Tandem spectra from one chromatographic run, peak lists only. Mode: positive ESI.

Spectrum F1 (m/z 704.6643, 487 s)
strong (>30%): 704.6655 683.5244 668.5957
medium (5-30%): 668.6483 668.5367 667.6423 667.5336 666.6373 650.6470 311.2980 59.0624
weak (<5%): 683.6544 683.4843 649.6245 631.5530 629.5665 628.6142 313.3006 313.2730 312.2999

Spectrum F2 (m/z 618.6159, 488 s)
strong (>30%): 618.6152 565.5209 371.0540
medium (5-30%): 565.0834 337.2757 329.0068 264.2697 195.0367
weak (<5%): 353.0488 337.2028 310.9950 282.2793 279.0949 268.9499 252.2701

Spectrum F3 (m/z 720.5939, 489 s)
strong (>30%): 714.6080 697.5812 693.5465 688.5890 669.5443
medium (5-30%): 714.5424 714.3873 679.5833 671.5716 671.5517 669.4971 653.5817 653.5391 647.5859 647.5580 629.5499 579.5379 387.2866 367.3232 341.3048 313.2551 201.1627

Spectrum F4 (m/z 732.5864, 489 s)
strong (>30%): 732.5896
medium (5-30%): 720.5956 720.5601 714.6026 697.5740 693.5377 669.5435 653.5466 591.5717 579.5360 420.3234 392.2916 387.2883 367.3216 341.3059 313.2733 184.0730
weak (<5%): 720.6855 693.6439 688.5994 679.5588 671.5520

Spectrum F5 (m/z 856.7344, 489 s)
strong (>30%): 820.6666
medium (5-30%): 780.6742 762.6008 732.5922
weak (<5%): 820.5919 820.5272 798.6862 798.5984 796.5632 618.6168 184.0739

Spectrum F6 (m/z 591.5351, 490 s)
strong (>30%): 591.5336 445.0216
medium (5-30%): 487.0331 427.0103 269.0042
weak (<5%): 573.5818 533.3517 487.0773 459.0396 384.9669 360.9303 342.9170 324.9158 287.0158 283.2820 283.0197 265.2719 264.2687 250.9950 232.9836 148.8873 146.8727

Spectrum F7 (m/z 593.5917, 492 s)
strong (>30%): 593.6000 310.3109 309.3254
medium (5-30%): 327.3395 195.0359 59.0657
weak (<5%): 327.3241

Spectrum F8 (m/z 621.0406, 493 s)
strong (>30%): 621.0406 616.6021 603.0308 445.0214 427.0130
medium (5-30%): 616.1794 598.5989 593.6138 593.5913 557.1631 342.9206 324.9109 310.3105 309.3257 264.2690 250.2545 146.8717
weak (<5%): 593.5394 360.9320 282.2760 252.2682 232.9821

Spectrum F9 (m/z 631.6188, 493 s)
strong (>30%): 631.6205 621.0411 616.6038 603.0303 445.0227
medium (5-30%): 620.6127 616.1757 593.5936 427.0129 360.9262 342.9157 310.3078 269.0022 265.2720 264.2690
weak (<5%): 620.5637 598.5994 593.5377 557.1541 487.0588 384.9679 250.2579

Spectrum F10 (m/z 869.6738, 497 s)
strong (>30%): 869.6797 837.6843 778.6113 654.6173
medium (5-30%): 811.6089
weak (<5%): 184.0728 59.0626

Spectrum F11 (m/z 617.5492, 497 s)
strong (>30%): 617.5512
medium (5-30%): 587.5825 582.5567 582.5431 281.2659 280.2645 263.2593 262.2540
weak (<5%): 599.6119 599.5822 599.5488 354.3823 343.3185 342.3117 313.2711 265.2760 264.2684 251.2527 250.2518 81.0699

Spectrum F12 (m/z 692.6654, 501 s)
strong (>30%): 692.6656 632.6376
medium (5-30%): 679.5424 679.4253 675.5840 657.5768 623.3692 614.6284 577.5228 511.2448 395.3155 393.3003 391.3167 390.3127 342.3091 341.3083 264.2697 59.0643
weak (<5%): 601.5154 587.5076 567.3130 389.3053

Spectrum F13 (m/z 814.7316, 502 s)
strong (>30%): 796.6958 794.6891
medium (5-30%): 634.6416 633.6410 632.6336 616.6345 614.6258 265.2723 264.2695 184.0730
weak (<5%): 795.6956 794.6209 673.6175 652.6534 620.5300 282.2804 252.2700 217.0183

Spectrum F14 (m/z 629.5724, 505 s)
strong (>30%): 604.6029 264.2693
medium (5-30%): 629.5645 586.5916 282.2802 252.2703
weak (<5%): 604.5346 574.5936 563.5463 340.3593

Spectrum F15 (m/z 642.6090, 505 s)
strong (>30%): 607.5580 605.5508 341.3054 339.2907
medium (5-30%): 640.5858 343.3114 342.3097 340.2929 313.2748
weak (<5%): 625.5697 623.5671 606.5512 369.3358 367.3243

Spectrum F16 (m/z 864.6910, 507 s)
strong (>30%): 864.6920 706.6839 670.6130
medium (5-30%): 806.5725
weak (<5%): 630.6209 217.0183

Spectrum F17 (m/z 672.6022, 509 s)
strong (>30%): 666.6013 631.5670 367.3203
medium (5-30%): 649.5771 630.6193 387.2893 365.3066 341.3066 339.2907
weak (<5%): 655.5635 648.6347 612.6094 369.3377 311.2971 264.2699

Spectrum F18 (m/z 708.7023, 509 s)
strong (>30%): 680.5809 575.5012 407.3169 383.3177
medium (5-30%): 704.5862 704.5461 680.6667 603.5350 379.2860 59.0636
weak (<5%): 672.6260 672.5722 663.5473 603.5189 408.3216 406.0346 381.3111 313.2748 263.2375 239.2339

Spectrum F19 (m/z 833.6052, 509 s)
strong (>30%): 833.6029 793.6134
medium (5-30%): 652.5366
weak (<5%): 801.5817 761.5792 729.5601 708.6828 680.5773 575.5090 197.0797 184.0729

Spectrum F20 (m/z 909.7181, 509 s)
strong (>30%): 909.7172 833.6060 793.6128
medium (5-30%): 833.7027
weak (<5%): 801.5847 652.5325 650.5222

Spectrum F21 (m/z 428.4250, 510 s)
strong (>30%): 217.0175
medium (5-30%): 428.4271 411.3986 411.0489
weak (<5%): 259.2425 191.1762 163.1479 149.1308 137.1323 135.1159 81.0718

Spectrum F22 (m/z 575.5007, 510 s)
strong (>30%): 575.5018 428.4256 411.3978 217.0177
medium (5-30%): 428.2766 411.0546 411.0391 149.1313
weak (<5%): 478.3264 446.0140 428.3656 411.4257 337.1877 329.3221 261.2589 259.2366 245.2242 231.2088 177.1631 163.1476 161.1305 147.1180

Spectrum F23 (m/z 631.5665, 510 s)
strong (>30%): 631.5729 575.5009
medium (5-30%): 613.6089 428.4243 411.3995 265.2717 264.2667 263.2559 262.2522 217.0173
weak (<5%): 629.6327 629.5764 601.6217 575.4083 411.0441 293.2814 283.2809 282.2793 281.2666 280.2626 252.2680 250.2536

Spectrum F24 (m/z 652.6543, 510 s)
strong (>30%): 631.6159 631.5701
medium (5-30%): 652.6561 634.6514 613.6104 575.4985 265.2710 264.2695 263.2558 262.2526
weak (<5%): 631.4864 629.5747 428.4156 368.3905 283.2841 281.2682 280.2675 253.2710

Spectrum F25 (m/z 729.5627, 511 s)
strong (>30%): 729.5607 721.5954 721.5057 685.5386
medium (5-30%): 652.6741 634.6455 631.6196 631.5725
weak (<5%): 721.4045 652.5997 597.4968 580.5319 575.5090 347.1892 309.1890 263.2595

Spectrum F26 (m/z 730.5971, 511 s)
strong (>30%): 730.5884 721.5966 685.5396
medium (5-30%): 721.6509 721.5178 721.4941 721.4721 671.5762 652.6580 634.6473 631.6234 631.5744 580.5485 575.5035 409.3325 392.2927 383.3165 339.2876
weak (<5%): 685.5823 606.5350 313.2511 309.1819

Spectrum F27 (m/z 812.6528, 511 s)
strong (>30%): 794.6207 730.5856 729.5592 721.5971 685.5395 184.0723
medium (5-30%): 794.6926 780.6017 729.5129 721.5093 652.6590 631.6176 631.5671 618.0092 409.3325 392.2888 339.2917 235.0937 185.0785
weak (<5%): 748.6105 632.6502 197.0787

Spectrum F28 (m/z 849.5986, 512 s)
strong (>30%): 844.6819 829.7146
medium (5-30%): 849.5881 184.0725
weak (<5%): 786.6004 682.6720

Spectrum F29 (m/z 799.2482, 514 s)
strong (>30%): 799.2449 758.2197 605.0740 411.0461 217.0171
medium (5-30%): 781.0829 758.5666 587.0541 503.1071 429.0885 359.0285 299.0607
weak (<5%): 415.0378 393.0350 355.0678 281.0514 59.0632

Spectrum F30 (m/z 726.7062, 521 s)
strong (>30%): 694.6799
medium (5-30%): 726.7112 694.6037 658.6115 579.5343
weak (<5%): 618.6158 575.5049 421.3326 407.3161 397.3316

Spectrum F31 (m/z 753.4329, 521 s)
strong (>30%): 753.4291 694.6818
medium (5-30%): 726.7045 726.5534 726.5197 694.6021 658.6155 579.5316 575.5081
weak (<5%): 726.5938 726.4680 726.2908 694.5592 694.5268 685.4318 668.6616 618.6083 612.5402 589.5046 421.3207 379.3973 362.2729

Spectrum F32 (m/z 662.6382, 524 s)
strong (>30%): 644.6338 599.5037
medium (5-30%): 262.2529
weak (<5%): 626.6240 597.4834 264.2672

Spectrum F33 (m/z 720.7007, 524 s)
strong (>30%): 720.6954 662.5415 644.6353 599.5034 579.5354
medium (5-30%): 703.5973 662.6537 626.6288 615.5358 605.5532 601.5207 423.3477 421.3319 407.3142 264.2679 262.2526 184.0724 59.0631
weak (<5%): 702.6873 454.4238 308.2940 263.2409

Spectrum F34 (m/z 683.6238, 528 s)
strong (>30%): 656.5844 578.5234 410.3354 409.3320 384.3196 383.3165
medium (5-30%): 656.6489 606.5563 577.5212 551.5035 382.3036 381.2997
weak (<5%): 681.4510 666.5793 665.6624 579.5400 411.3479 355.2852 266.2563 265.2546 239.2369

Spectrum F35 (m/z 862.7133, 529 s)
strong (>30%): 843.7336
medium (5-30%): 862.7147 184.0728

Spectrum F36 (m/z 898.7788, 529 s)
strong (>30%): 898.7751 843.7328
medium (5-30%): 862.7170 862.6391 822.7195
weak (<5%): 881.7658 880.7415 862.5894 862.5483 862.5110 840.7382 827.7029 804.6833 804.5507 660.6655 616.5026 615.5002 614.4843 606.4858 604.5356 601.5177 184.0719

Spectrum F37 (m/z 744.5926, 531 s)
strong (>30%): 744.5917 708.6992 599.5040
medium (5-30%): 727.5687 708.6163 632.6345 609.1931 603.5363 575.5049 435.3490 409.3307 272.9227 197.0802
weak (<5%): 709.5562 591.1795 411.3473 290.9342 264.2702 237.1120 184.0731

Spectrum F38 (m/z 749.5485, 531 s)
strong (>30%): 749.5494 599.5038
medium (5-30%): 744.5919 727.5750 603.5383 59.0633
weak (<5%): 744.4681 708.7234 708.6954 632.6312 627.2058 609.2104 609.1926 591.1814 433.3535 432.3528 386.2723 385.2762 290.9335 272.9238 197.0817 184.0741

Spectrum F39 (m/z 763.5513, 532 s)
strong (>30%): 749.6320 749.5461
medium (5-30%): 599.5044 184.0722
weak (<5%): 744.5941 744.4683 632.6281 451.3694 386.2809 385.2702 185.0767 59.0635

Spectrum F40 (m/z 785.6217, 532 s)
strong (>30%): 763.6021 763.5520 184.0724
medium (5-30%): 749.6246 749.5516 744.4657 185.0756 59.0634
weak (<5%): 749.6616 186.0757

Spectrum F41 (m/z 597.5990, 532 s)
strong (>30%): 429.3728
medium (5-30%): 371.0538 219.1377 165.0909 163.1125
weak (<5%): 373.3106 303.2330 289.2150 247.1717 205.1219 195.0394 191.1080 177.0901 149.0964

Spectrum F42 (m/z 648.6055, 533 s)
strong (>30%): 632.6350 264.2696
medium (5-30%): 614.6249 282.2789 252.2676
weak (<5%): 648.6107 602.6254 442.2968 368.3918

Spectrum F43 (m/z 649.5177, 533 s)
strong (>30%): 649.5186 632.6353
medium (5-30%): 614.6221 264.2690
weak (<5%): 646.4226 630.6218 613.5724 602.6182 593.4053 592.3984 443.2987 442.2965 441.2908 386.2288 385.2277 368.3907 348.1765 347.1773 292.1174 291.1198 282.2831 252.2701

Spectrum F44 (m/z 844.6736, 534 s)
strong (>30%): 830.6992 830.5636 786.5967 782.5663 689.6429 195.0348 184.0727
medium (5-30%): 801.6832 758.5656 185.0752
weak (<5%): 842.0656 830.7875 772.5854 770.5867 650.6504 632.6346

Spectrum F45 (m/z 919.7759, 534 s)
strong (>30%): 919.7702 844.7352
medium (5-30%): 844.6737 830.7053 830.5574 801.6881 786.6013 782.5747 689.6476 195.0349 184.0725
weak (<5%): 830.5963 758.5878 758.5629 632.6343 185.0736 59.0636

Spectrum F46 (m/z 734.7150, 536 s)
strong (>30%): 734.7129 658.6519 650.4688 629.5517 601.5220 437.3628 435.3474 407.3159 184.0728
medium (5-30%): 717.6025 658.5051 640.6418 632.6378 573.4899 463.3828 461.3622 439.3784 409.3330 264.2692 59.0629
weak (<5%): 732.3064 650.6529

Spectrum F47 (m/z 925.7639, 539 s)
strong (>30%): 925.7596 874.7187
medium (5-30%): 874.2697 689.6488
weak (<5%): 874.5845 874.4919 873.7189 184.0726 59.0630

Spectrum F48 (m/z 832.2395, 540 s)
strong (>30%): 832.2429 685.6132
medium (5-30%): 720.6505 720.5513 703.6204 699.5978 423.3842 355.0699 337.2740
weak (<5%): 815.2182 579.5341 577.1253 503.1110 429.0900 415.0410 359.0298 341.0213 299.0619 281.0516 239.0955 221.0841 184.0730

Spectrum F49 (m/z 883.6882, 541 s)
strong (>30%): 883.6907 872.7120
medium (5-30%): 873.7236 873.4661 873.2714 793.6188 184.0729

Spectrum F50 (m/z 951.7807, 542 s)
strong (>30%): 951.7796
medium (5-30%): 883.6980 872.7131 793.6150
weak (<5%): 948.7742 883.7543 883.5780 883.5199 883.4692 873.7190 873.4133 873.2680 729.5646 689.5725 197.0807 59.0627

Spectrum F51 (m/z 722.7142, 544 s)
strong (>30%): 722.7155 686.6426
medium (5-30%): 646.6495 59.0631
weak (<5%): 664.6619 628.6384 617.5538 603.5417 589.5176 575.5072 449.3617 425.3623 423.3443 421.3307 407.3181 264.2694

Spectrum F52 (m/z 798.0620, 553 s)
strong (>30%): 715.5842
medium (5-30%): 798.0593 696.6566 661.6141 604.0342 603.0256
weak (<5%): 715.4655 627.5300 451.4110 423.3803 313.2771

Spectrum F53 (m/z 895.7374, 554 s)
strong (>30%): 895.7379
medium (5-30%): 615.4969 613.4821 601.5168
weak (<5%): 892.9119 836.6238 798.0646 797.6851 797.6077 715.5845 701.6624 701.6038 661.6108 639.4976 604.0316 599.5006 277.2157

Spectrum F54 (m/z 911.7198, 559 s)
strong (>30%): 911.7269
medium (5-30%): 821.6456 793.6146 729.5616
weak (<5%): 908.8412 851.6671 779.5981 761.5892 731.5780 432.0879 431.0874 357.0686 355.1908 339.1957 309.1842 303.1590 263.1279 237.1120 235.0961 197.0804 183.0647 59.0629

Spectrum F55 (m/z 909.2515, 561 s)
strong (>30%): 909.2618 906.2631
medium (5-30%): 905.7846 429.0892 355.0711
weak (<5%): 432.0878 431.0895 430.0899 359.0287 357.0688 356.0712 299.0636

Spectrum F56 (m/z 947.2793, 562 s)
strong (>30%): 947.2907 909.2645
medium (5-30%): 908.8014 906.2680
weak (<5%): 909.5982 909.5132 908.7327 908.2690 432.0887 431.0851 430.0953 429.0885 357.0670 356.0743 355.0695 59.0633

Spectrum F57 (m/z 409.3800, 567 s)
strong (>30%): 409.3842 399.2527 197.0810
medium (5-30%): 381.2419 367.2276 338.9626 237.1120 189.1643 147.1172
weak (<5%): 353.2440 303.1663 299.1587 271.1313 259.1288 251.1319 225.1126 219.1063 199.0738 182.0583 181.0870 163.1466 149.1336

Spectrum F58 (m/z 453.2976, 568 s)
strong (>30%): 453.3003 409.3826 399.2516 259.0658 217.0195 197.0805
medium (5-30%): 409.3495 381.2437 371.2569 367.2346 325.1887 303.1603 257.2218 237.1145 215.1789 203.1821 189.1616 161.1345 147.1160 135.1151
weak (<5%): 289.1460 233.1181

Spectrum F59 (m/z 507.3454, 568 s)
strong (>30%): 507.3513 453.3019 409.3792 399.2557 259.0661 197.0809
medium (5-30%): 453.0952 443.2957 421.2655 409.4078 409.2764 381.2404 367.2215 269.2301 263.1274 237.1098 231.0988 217.0174 195.0391 189.1617 175.1473 173.1305

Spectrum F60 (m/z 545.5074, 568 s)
strong (>30%): 545.5152 509.3633 197.0807
medium (5-30%): 507.3492 453.2997 448.9935 409.3798 399.2493 259.0637
weak (<5%): 491.3490 477.3255 263.1277 237.1102 231.1017 217.1877 203.1814 195.1022 189.1633 181.0833 163.1503 151.0730 149.1314

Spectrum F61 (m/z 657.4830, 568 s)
strong (>30%): 657.4802 575.5056 575.4071 545.5076 509.3596 197.0792
medium (5-30%): 575.5679 545.5496 545.3840 509.3019 507.3442 448.9880 399.2533 395.3670 255.2132
weak (<5%): 580.3329 573.5883 477.3400 323.2824 285.2634 257.2278 237.1108

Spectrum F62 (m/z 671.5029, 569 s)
strong (>30%): 671.5065 659.5023 197.0803
medium (5-30%): 657.4929 575.5055 575.4090 545.5125 509.3569
weak (<5%): 659.6433 659.5694 657.4238 616.1971 509.3779 507.3511 475.4352 263.1284 243.2110 237.1101 203.1791 149.1311

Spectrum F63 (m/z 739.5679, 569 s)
strong (>30%): 739.5656 699.5308 671.5061 659.5046 197.0809
medium (5-30%): 699.6638 657.4814 578.5278 577.5256 575.5128 575.4011 509.3660 466.3959 465.3942 440.3848 439.3699 438.3649
weak (<5%): 657.1750 601.5100 437.3723 285.2598 237.1128

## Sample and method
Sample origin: Rattus norvegicus
Preparation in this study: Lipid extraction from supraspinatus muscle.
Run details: health: rotator cuff tear; material: supraspinatus muscle; setting: right shoulder; time: 0 days after surgery
Project: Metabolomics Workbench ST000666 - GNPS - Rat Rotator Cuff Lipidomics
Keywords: Metabolomics Workbench, ST000666, MS analysis
